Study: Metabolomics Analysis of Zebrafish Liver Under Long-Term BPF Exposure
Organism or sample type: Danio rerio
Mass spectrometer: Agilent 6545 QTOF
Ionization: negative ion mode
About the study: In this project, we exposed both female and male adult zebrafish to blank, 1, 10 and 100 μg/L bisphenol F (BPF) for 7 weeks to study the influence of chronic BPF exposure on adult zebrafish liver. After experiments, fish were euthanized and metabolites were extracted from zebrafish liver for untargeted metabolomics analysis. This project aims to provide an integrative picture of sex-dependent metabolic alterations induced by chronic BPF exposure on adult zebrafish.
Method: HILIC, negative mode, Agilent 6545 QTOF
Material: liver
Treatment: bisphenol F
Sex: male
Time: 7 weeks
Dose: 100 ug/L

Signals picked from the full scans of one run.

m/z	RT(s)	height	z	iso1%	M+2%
498.3	68	8.5e3	1	25	6
309.0	68	1.4e3	-	-	-
183.0	68	8.6e2	-	-	-
113.0	69	2.1e4	-	-	-
279.0	69	5.2e3	-	-	-
69.0	69	2.8e3	-	-	-
220.1	69	4.8e2	-	-	-
222.1	69	4.8e2	-	-	-
155.1	70	3.8e2	-	-	-
129.1	71	1.0e3	-	-	-
185.0	71	8.6e2	-	-	-
264.1	71	5.4e2	-	-	-
763.6	72	3.6e3	1	37	12
129.1	72	2.2e3	-	-	-
568.3	72	6.6e2	-	-	-
262.1	72	6.5e2	-	-	-
381.2	72	3.9e2	-	-	-
619.3	73	2.1e3	1	32	-
599.3	73	1.5e3	-	-	-
643.3	73	6.2e2	-	-	-
447.3	73	3.8e2	-	-	-
617.3	74	1.2e3	-	-	-
237.1	74	1.1e3	-	-	-
290.1	74	4.4e2	-	-	-
628.3	75	9.5e3	1	27	11
480.3	75	6.3e3	1	23	-
524.3	75	4.6e3	1	28	-
547.3	75	4.2e3	1	27	9
115.1	75	2.4e3	-	-	-
610.4	75	9.7e2	-	-	-
650.4	75	9.0e2	-	-	-
506.3	75	6.6e2	-	-	-
496.3	75	6.3e2	-	-	-
352.3	75	5.9e2	-	-	-
242.0	76	1.4e5	1	7	2
582.3	76	8.5e3	1	26	-
584.4	76	4.6e3	1	27	-
580.3	76	3.8e3	-	-	-
134.0	76	2.0e3	-	-	-
114.9	76	1.8e3	-	-	-
570.3	76	1.6e3	-	-	-
478.3	76	1.5e3	-	-	-
602.3	76	1.3e3	-	-	-
238.1	76	1.1e3	-	-	-
476.3	76	8.7e2	-	-	-
556.3	77	9.8e4	1	19	3
514.3	77	5.6e4	1	20	4
91.0	77	1.8e4	1	4	-
452.3	77	9.9e3	1	21	-
103.0	77	6.6e3	-	-	-
540.3	77	5.6e3	-	-	-
228.0	77	2.4e3	-	-	-
409.2	77	2.2e3	-	-	-
101.1	77	1.4e3	-	-	-
213.1	77	1.1e3	-	-	-
75.0	77	1.0e3	-	-	-
125.9	77	5.1e2	-	-	-
120.1	77	5.1e2	-	-	-
123.9	78	8.0e2	-	-	-
214.0	80	6.5e2	-	-	-
89.0	80	6.1e2	-	-	-
184.1	80	5.1e2	-	-	-
169.1	81	1.1e3	-	-	-
140.1	81	4.6e2	-	-	-
705.3	82	1.8e3	1	40	-
208.9	82	4.9e2	-	-	-
173.0	83	2.0e3	-	-	-
84.0	83	1.4e3	-	-	-
295.0	83	6.4e2	-	-	-
560.9	85	5.2e2	-	-	-
337.9	87	3.1e3	-	-	-
272.9	87	3.8e2	-	-	-
194.9	90	1.5e3	-	-	-
416.0	93	1.8e3	1	20	-
242.1	94	3.9e4	1	9	4
91.0	94	7.6e3	1	6	5
134.0	94	6.7e2	-	-	-
75.0	94	6.0e2	-	-	-
157.1	97	5.5e2	-	-	-
143.1	97	5.1e2	-	-	-
339.9	99	1.3e3	-	-	-
101.0	101	1.1e3	-	-	-
213.1	102	6.7e2	-	-	-
256.1	102	5.4e2	-	-	-
764.5	102	4.2e2	-	-	-
866.5	103	2.9e3	1	51	-
199.0	103	7.7e2	-	-	-
136.0	103	7.0e2	-	-	-
790.5	103	4.6e2	-	-	-
850.6	103	4.5e2	-	-	-
892.6	103	3.9e2	-	-	-
531.3	104	6.0e3	1	26	10
820.6	104	1.1e3	1	51	-
762.5	104	1.1e3	1	51	-
69.0	104	3.8e2	-	-	-
258.9	105	9.6e2	-	-	-
339.2	105	6.3e2	-	-	-
885.5	105	3.8e2	-	-	-
116.9	106	3.3e3	-	-	-
228.0	106	2.7e3	1	11	-
325.2	106	1.4e3	1	22	-
297.2	106	7.6e2	-	-	-
135.9	106	7.0e2	-	-	-
293.2	106	6.0e2	-	-	-
818.5	106	5.3e2	-	-	-
238.1	106	4.2e2	-	-	-
249.0	107	1.4e5	1	1	-
166.1	107	8.6e3	1	7	-
114.9	107	4.8e3	-	-	-
113.0	107	2.4e3	-	-	-
311.2	107	1.8e3	1	26	-
238.1	107	5.6e2	-	-	-
258.0	107	5.5e2	-	-	-
239.1	107	5.0e2	-	-	-
763.6	107	4.6e2	-	-	-
966.0	107	3.7e2	-	-	-
97.0	108	9.1e2	-	-	-
333.1	108	7.2e2	-	-	-
232.0	108	6.0e2	-	-	-
150.0	108	4.6e2	-	-	-
381.2	108	4.2e2	-	-	-
183.0	109	1.7e3	-	-	-
582.3	109	1.3e3	-	-	-
556.3	110	4.1e4	1	18	-
547.3	110	2.1e4	1	20	-
619.3	110	6.0e3	-	-	-
480.3	110	5.8e3	-	-	-
599.3	110	4.5e3	-	-	-
524.3	110	3.0e3	-	-	-
617.3	110	2.9e3	-	-	-
237.1	110	2.1e3	-	-	-
628.3	110	1.3e3	-	-	-
584.4	110	1.2e3	-	-	-
236.1	110	5.1e2	-	-	-
514.3	111	1.9e5	1	20	4
452.3	111	9.9e3	1	21	-
121.0	111	9.0e3	-	-	-
121.0	111	4.1e3	-	-	-
117.1	111	2.4e3	-	-	-
709.3	111	2.0e3	-	-	-
129.0	111	1.3e3	-	-	-
568.3	111	1.1e3	-	-	-
157.1	111	5.3e2	-	-	-
91.0	112	1.2e4	1	6	-
316.3	112	3.1e3	-	-	-
134.0	112	2.1e3	-	-	-
465.3	112	1.3e3	-	-	-
280.1	112	1.2e3	-	-	-
101.1	112	7.6e2	-	-	-
733.5	112	6.1e2	-	-	-
165.0	112	5.1e2	-	-	-
134.0	113	1.4e3	-	-	-
143.0	113	5.1e2	-	-	-
407.3	114	7.8e2	-	-	-
89.0	114	6.9e2	-	-	-
177.0	114	6.7e2	-	-	-
115.1	114	5.9e2	-	-	-
234.1	115	3.9e3	1	11	-
127.0	115	1.3e3	-	-	-
75.0	115	7.5e2	-	-	-
408.1	115	5.5e2	-	-	-
145.0	116	8.4e3	1	6	-
229.0	116	7.1e2	-	-	-
87.0	117	9.5e2	-	-	-
111.0	121	1.3e3	-	-	-
85.0	121	4.6e2	-	-	-
539.3	123	1.2e3	1	27	-
136.0	123	4.6e2	-	-	-
83.0	124	1.3e3	-	-	-
498.3	124	1.3e3	1	30	-
194.9	125	1.9e3	1	16	-
210.0	126	7.4e2	-	-	-
157.1	126	5.9e2	-	-	-
272.9	127	5.1e2	-	-	-
258.9	127	4.7e2	-	-	-
336.9	128	5.6e2	-	-	-
420.1	128	4.3e2	-	-	-
103.0	129	2.3e3	-	-	-
185.0	129	5.1e2	-	-	-
537.2	130	6.9e2	-	-	-
100.0	130	5.6e2	-	-	-
115.1	131	5.0e2	-	-	-
73.0	131	4.5e2	-	-	-
169.1	132	7.1e2	-	-	-
143.1	132	5.5e2	-	-	-
173.0	133	1.6e3	-	-	-
163.0	133	4.1e2	-	-	-
111.0	134	1.2e3	-	-	-
96.0	134	7.5e2	-	-	-
208.9	134	4.9e2	-	-	-
87.0	137	5.4e2	-	-	-
189.0	138	6.6e2	-	-	-
195.0	140	9.9e2	-	-	-
579.1	140	6.1e2	-	-	-
220.1	142	4.4e2	-	-	-
258.0	143	1.4e3	-	-	-
357.1	143	7.3e2	-	-	-
405.1	144	4.7e3	1	20	-
143.1	145	4.7e2	-	-	-
104.0	149	1.8e3	-	-	-
